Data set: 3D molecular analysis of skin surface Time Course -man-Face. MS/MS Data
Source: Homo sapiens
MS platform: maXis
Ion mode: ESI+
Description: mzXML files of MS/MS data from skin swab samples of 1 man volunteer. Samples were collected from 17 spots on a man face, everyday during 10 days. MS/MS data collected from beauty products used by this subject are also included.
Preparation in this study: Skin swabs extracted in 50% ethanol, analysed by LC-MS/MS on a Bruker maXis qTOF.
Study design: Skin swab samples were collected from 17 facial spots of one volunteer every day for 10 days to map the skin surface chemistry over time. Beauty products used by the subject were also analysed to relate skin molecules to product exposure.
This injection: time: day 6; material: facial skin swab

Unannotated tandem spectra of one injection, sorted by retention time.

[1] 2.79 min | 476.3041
above 50% of base peak: [120.084 154.030 178.122 201.128 241.085 257.147 260.095 301.112 339.160 393.331 422.200 456.208 456.710 459.268 471.766 473.176 473.224 473.264 473.744 474.202 474.290 476.298]

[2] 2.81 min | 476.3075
above 50% of base peak: [459.280 476.307]
20-50%: [163.079 164.095 185.168 191.100 199.095 219.118 251.157 331.224 335.103 360.219 361.448 362.171 381.143 388.193 401.249 415.901 423.227 427.681 469.719 474.246]

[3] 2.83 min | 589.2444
above 50% of base peak: [305.159 521.260 587.330]
20-50%: [171.113 190.081 190.147 201.097 202.813 239.083 286.138 289.173 396.024 455.758 458.234 488.824 522.266 525.277 525.774 580.630 585.969 586.009 586.308]

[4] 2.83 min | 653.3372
above 50% of base peak: [653.334]
5-20%: [139.063 182.811 208.999 213.030 311.095 315.163 324.126 367.188 429.271 521.038 565.295 569.324 576.183 590.189 591.926 621.311 623.755 633.831 634.347 644.362 651.330]

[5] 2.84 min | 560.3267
above 50% of base peak: [145.062 275.132 287.041 497.163 523.281 543.289 557.965 558.225 558.779 560.319]
20-50%: [110.074 129.068 162.997 235.114 371.223 411.149 421.173 479.278 499.291 544.292 549.771 556.917]

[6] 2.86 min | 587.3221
above 50% of base peak: [585.629]
20-50%: [133.087 152.082 158.965 161.032 171.064 276.998 283.170 301.209 358.111 387.107 501.169 504.731 521.270 523.312 543.560 579.609 580.304 581.302 582.564 584.752 585.267]

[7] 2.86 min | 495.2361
above 50% of base peak: [495.239]
20-50%: [220.115 257.138 269.039 279.139 292.138 292.768 312.160 345.157 437.220 459.253 492.243 492.982 493.716]
5-20%: [120.088 239.083 368.184 386.035 393.199 417.208 437.316 481.136]

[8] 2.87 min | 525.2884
above 50% of base peak: [525.287]
20-50%: [522.256]
5-20%: [145.021 181.066 182.075 220.067 239.111 247.082 307.121 310.190 372.224 384.211 450.099 453.178 462.513 474.506 479.270 487.206 487.790 512.555 523.265 523.772]

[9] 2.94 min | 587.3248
above 50% of base peak: [587.326]
20-50%: [133.087 136.080 143.115 239.160 283.182 368.241 371.883 481.267 484.929 499.292 578.316 581.801 585.286]
5-20%: [156.959 331.184 349.195 354.699 452.111 498.757 553.129 577.622]

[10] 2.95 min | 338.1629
above 50% of base peak: [338.163]
5-20%: [105.069 148.052 166.079 183.113 201.122 203.063 204.119 240.130 241.064 294.729 299.154 301.174]
below 5%: [115.111 143.089 161.100 293.190 313.166 320.097 320.168 333.172 336.178]

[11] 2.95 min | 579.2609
above 50% of base peak: [579.259]
20-50%: [173.045 290.135 307.099 364.193 387.151 390.184 403.177 462.239 499.255 509.752 521.253 522.268 526.281 540.290 541.252 545.274 553.279 556.302 557.350 576.279 577.289]

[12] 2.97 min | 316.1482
above 50% of base peak: [316.147]
5-20%: [111.043 121.080 144.088 149.035 169.075 175.091 188.067 201.057 212.098 227.742 277.221 287.159 298.352 301.067 301.152 305.156 314.097 314.217]
below 5%: [158.083 212.911 263.228]
